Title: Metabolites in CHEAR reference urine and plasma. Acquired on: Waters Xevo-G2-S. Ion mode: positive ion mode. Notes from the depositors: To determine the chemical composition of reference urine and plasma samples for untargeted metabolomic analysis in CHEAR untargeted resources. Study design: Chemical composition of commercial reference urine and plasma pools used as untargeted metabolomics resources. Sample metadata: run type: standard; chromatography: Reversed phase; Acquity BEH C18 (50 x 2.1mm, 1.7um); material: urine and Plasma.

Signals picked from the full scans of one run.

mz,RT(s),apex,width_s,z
118.090,294,1.5e3,13,-
217.104,296,1.3e3,52,-
122.547,299,1.8e3,6,-
139.992,299,1.0e3,12,-
193.931,299,7.9e2,13,-
261.128,300,1.4e3,17,-
338.341,300,9.2e2,6,-
173.201,301,1.2e3,12,-
164.924,301,9.3e2,8,-
142.939,302,1.1e3,13,-
183.984,302,9.0e2,21,-
174.092,303,9.7e2,7,-
262.888,304,9.4e2,20,-
193.927,304,8.1e2,4,-
194.117,306,1.8e3,42,1
305.151,307,8.2e2,9,-
239.935,307,8.2e2,21,-
174.954,309,9.0e2,8,-
125.990,309,8.7e2,7,-
171.148,310,1.7e3,20,1
252.071,311,9.6e2,23,-
523.856,311,8.2e2,13,-
110.525,311,8.1e2,6,-
194.119,315,1.7e3,22,-
425.291,315,1.1e3,17,-
223.991,316,1.7e3,6,-
118.086,318,2.5e3,40,-
223.982,319,2.1e3,10,-
222.109,319,8.2e2,8,-
313.892,319,7.9e2,6,-
291.903,320,8.2e2,18,-
100.112,321,3.5e3,13,1
279.093,321,2.6e3,18,-
164.919,323,1.1e3,22,-
138.991,324,8.5e2,14,-
139.983,325,9.8e2,19,-
279.082,325,9.4e2,7,-
556.278,327,8.5e2,15,-
195.993,327,8.2e2,6,-
305.153,328,9.1e2,9,-
229.140,329,3.2e3,38,-
252.067,329,9.8e2,14,-
223.990,330,2.9e3,11,-
224.128,330,2.2e3,57,-
92.966,330,8.3e2,40,-
137.960,330,8.0e2,13,-
171.149,333,1.5e3,9,1
174.952,333,1.1e3,9,-
193.929,333,1.1e3,14,-
217.101,335,7.9e2,7,-
170.092,336,2.2e3,22,-
122.547,336,1.6e3,23,-
279.102,338,1.2e3,10,-
137.964,338,1.2e3,49,-
164.917,338,8.0e2,10,-
184.984,338,7.7e2,25,-
217.109,339,8.3e2,10,-
164.924,341,9.4e2,16,-
182.960,342,3.6e3,63,-
194.118,342,1.9e3,69,-
156.077,342,1.6e3,13,-
252.073,342,8.8e2,9,-
218.981,343,9.3e2,5,-
100.108,344,8.1e2,7,-
142.944,344,7.8e2,10,-
234.933,345,8.9e2,7,-
171.146,346,1.6e3,9,-
132.003,346,9.7e2,22,-
104.106,346,8.8e2,37,-
133.064,347,9.2e2,68,-
223.988,348,2.8e3,22,-
234.946,348,2.8e3,12,-
305.158,348,9.1e2,11,-
167.011,351,2.0e3,16,-
170.090,351,1.3e3,8,-
218.977,352,1.1e3,12,-
174.954,352,8.4e2,5,-
291.897,353,1.0e3,13,-
279.093,355,2.7e3,9,-
158.000,355,1.6e3,14,-
171.146,355,1.5e3,6,-
170.093,355,1.1e3,17,-
100.112,356,2.4e3,11,-
261.128,356,1.0e3,25,-
234.956,357,2.0e3,16,-
313.875,358,8.5e2,8,-
234.951,359,3.1e3,16,-
217.102,359,8.2e2,17,-
291.904,361,9.1e2,10,-
229.141,362,3.0e3,45,-
279.097,363,1.8e3,9,-
174.953,363,9.9e2,12,-
132.006,365,9.9e2,6,-
104.107,365,9.2e2,19,-
223.995,366,1.2e3,9,-
183.988,367,8.7e2,16,-
223.985,368,2.1e3,9,1
102.037,369,9.9e2,11,-
132.003,370,1.3e3,11,-
252.068,370,1.1e3,27,-
